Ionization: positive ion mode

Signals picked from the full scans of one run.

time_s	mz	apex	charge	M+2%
924	182.962	4.2e1	-	-
925	111.018	1.1e2	-	-
925	245.880	2.7e1	-	-
927	271.271	6.9e2	1	-
927	256.264	6.2e1	-	-
931	570.459	3.2e1	-	-
931	184.985	2.5e1	-	-
932	614.483	3.1e1	-	-
932	147.935	2.5e1	-	-
934	715.205	2.2e1	-	-
936	526.432	2.7e1	-	-
936	391.284	2.5e1	-	-
937	526.422	2.7e1	-	-
937	102.090	2.5e1	-	-
937	768.554	2.3e1	-	-
939	658.507	3.2e1	-	-
939	570.450	2.7e1	-	-
940	338.340	3.0e2	1	-
940	384.345	1.8e2	1	-
940	147.930	2.5e1	-	-
941	111.016	4.1e1	-	-
941	406.332	3.4e1	-	-
943	149.936	2.6e1	-	-
947	410.922	3.6e1	-	-
947	138.978	2.9e1	-	-
947	117.962	2.4e1	-	-
948	408.928	4.4e1	-	-
948	614.479	2.6e1	-	-
949	182.966	2.4e1	-	-
949	570.461	2.3e1	-	-
951	149.931	2.3e1	-	-
952	536.163	3.3e1	-	-
953	111.018	6.3e1	-	-
953	112.018	2.9e1	-	-
957	284.294	1.9e2	1	-
958	484.395	2.7e1	-	-
958	391.281	2.6e1	-	-
959	526.435	2.2e1	-	-
961	310.309	3.1e2	-	-
962	271.275	3.1e1	-	-
967	484.391	2.2e1	-	-
968	536.159	2.4e1	-	-
969	243.884	2.8e1	-	-
970	336.325	8.1e1	-	-
971	147.934	2.2e1	-	-
974	149.934	2.4e1	-	-
976	338.344	3.2e1	-	-
978	606.284	7.9e1	-	-
979	607.291	3.3e2	-	-
989	101.070	2.0e2	-	-
991	147.931	2.6e1	-	-
997	102.090	3.1e1	-	-
1001	391.284	9.0e1	-	-
1008	610.184	7.2e1	-	-
1008	611.183	6.3e1	1	-
1017	536.164	1.0e2	1	32
1021	338.339	3.4e2	1	-
1021	228.195	1.3e2	-	-
1021	226.180	4.3e1	-	-
1025	102.088	2.8e1	-	-
1035	102.091	2.6e1	-	-
1056	102.127	4.6e1	-	-
1057	102.090	7.8e1	-	-
1059	102.092	6.6e1	-	-
1063	226.951	6.5e1	-	-
1064	430.910	3.6e1	-	-
1066	446.890	2.9e1	-	-
1069	100.508	6.5e2	-	-
1069	139.988	3.5e2	-	-
1069	117.960	3.3e2	-	-
1069	138.978	2.9e2	-	-
1069	133.976	2.2e2	-	-
1069	101.509	1.2e2	-	-
1069	101.011	1.2e2	-	-
1069	103.963	9.9e1	-	-
1069	135.972	9.5e1	-	-
1069	119.962	8.5e1	-	-
1069	274.904	7.7e1	-	-
1069	102.508	3.6e1	-	-
1069	105.959	3.4e1	-	-
1070	115.963	4.0e2	-	-
1070	182.963	1.9e2	-	-
1070	111.019	9.8e1	-	-
1070	100.013	9.1e1	-	-
1070	260.883	7.3e1	-	-
1070	223.989	5.1e1	-	-
1070	272.889	5.0e1	-	-
1070	110.979	4.3e1	-	-
1071	137.965	1.3e2	-	-
1071	108.962	8.5e1	-	-
1071	109.971	5.0e1	-	-
1071	153.961	4.8e1	-	-
1072	154.968	1.4e2	-	-
1072	178.991	5.8e1	-	-
1072	149.988	2.5e1	-	-
1074	126.968	4.2e1	-	-
1075	186.957	2.5e2	-	-
1075	145.932	1.3e2	-	-
1075	263.868	7.4e1	-	-
1075	270.884	6.6e1	-	-
1076	141.957	5.3e2	-	-
1076	113.962	4.6e2	-	-
1076	246.862	1.2e2	-	-
1076	114.969	1.1e2	-	-
1076	304.888	7.1e1	-	-
1076	262.862	5.4e1	-	-
1076	185.985	3.5e1	-	-
1076	244.875	3.0e1	-	-
1076	204.967	2.7e1	-	-
1077	112.959	1.0e2	-	-
1077	159.968	8.5e1	-	-
1077	117.937	8.4e1	-	-
1077	156.967	5.4e1	-	-
1077	139.963	4.3e1	-	-
1077	149.950	4.1e1	-	-
1077	136.462	3.9e1	-	-
1078	158.959	5.0e2	-	-
1078	303.879	1.4e2	-	-
1078	130.967	1.3e2	-	-
1078	258.881	1.2e2	-	-
1078	128.952	1.1e2	-	-
1078	149.954	3.7e1	-	-
1078	642.623	2.8e1	-	-
1078	454.789	2.6e1	-	-
1078	425.777	2.4e1	-	-
1079	131.973	3.2e1	-	-
1079	478.686	3.0e1	-	-
1079	329.840	3.0e1	-	-
1080	111.970	5.7e1	-	-
1080	253.854	3.5e1	-	-
1080	482.698	3.2e1	-	-
1080	446.767	2.9e1	-	-
1080	448.768	2.6e1	-	-
1080	519.667	2.4e1	-	-
1081	287.888	8.5e1	-	-
1081	301.860	7.1e1	-	-
1081	300.862	6.4e1	-	-
1081	257.854	5.9e1	-	-
1081	256.856	4.8e1	-	-
1081	253.859	4.2e1	-	-
1081	406.769	3.8e1	-	-
1081	445.760	3.1e1	-	-
1082	111.018	9.6e1	-	-
1082	259.855	5.8e1	-	-
1082	332.853	4.1e1	-	-
1082	409.764	2.9e1	-	-
1082	517.684	2.2e1	-	-
1082	550.647	2.2e1	-	-
1083	257.848	5.3e1	-	-
1085	298.855	5.8e1	-	-
1085	439.768	3.1e1	-	-
1086	302.856	6.4e1	-	-
1086	301.856	5.2e1	-	-
1086	443.768	3.3e1	-	-
1086	547.652	2.4e1	-	-
1087	441.759	3.2e1	-	-
1087	185.983	2.6e1	-	-
1088	405.746	3.6e1	-	-
1094	259.852	4.5e1	-	-
1099	382.840	2.6e1	-	-
1100	142.963	3.4e1	-	-
1100	301.856	2.4e1	-	-
1101	300.863	2.9e1	-	-
1101	380.841	2.3e1	-	-
1102	246.863	2.2e1	-	-
1109	306.887	2.2e1	-	-
1112	142.993	3.0e1	-	-
1113	182.966	3.0e1	-	-
1125	182.967	3.1e1	-	-
1127	142.989	3.4e1	-	-
1131	114.958	3.4e1	-	-
1132	297.082	2.7e1	-	-
1139	186.958	5.6e1	-	-
1140	186.965	8.8e1	-	-
1140	117.935	2.4e1	-	-
1146	142.992	3.3e1	-	-
1146	182.965	2.9e1	-	-
1146	115.965	2.7e1	-	-
1152	114.957	3.5e1	-	-
1159	147.951	2.3e1	-	-
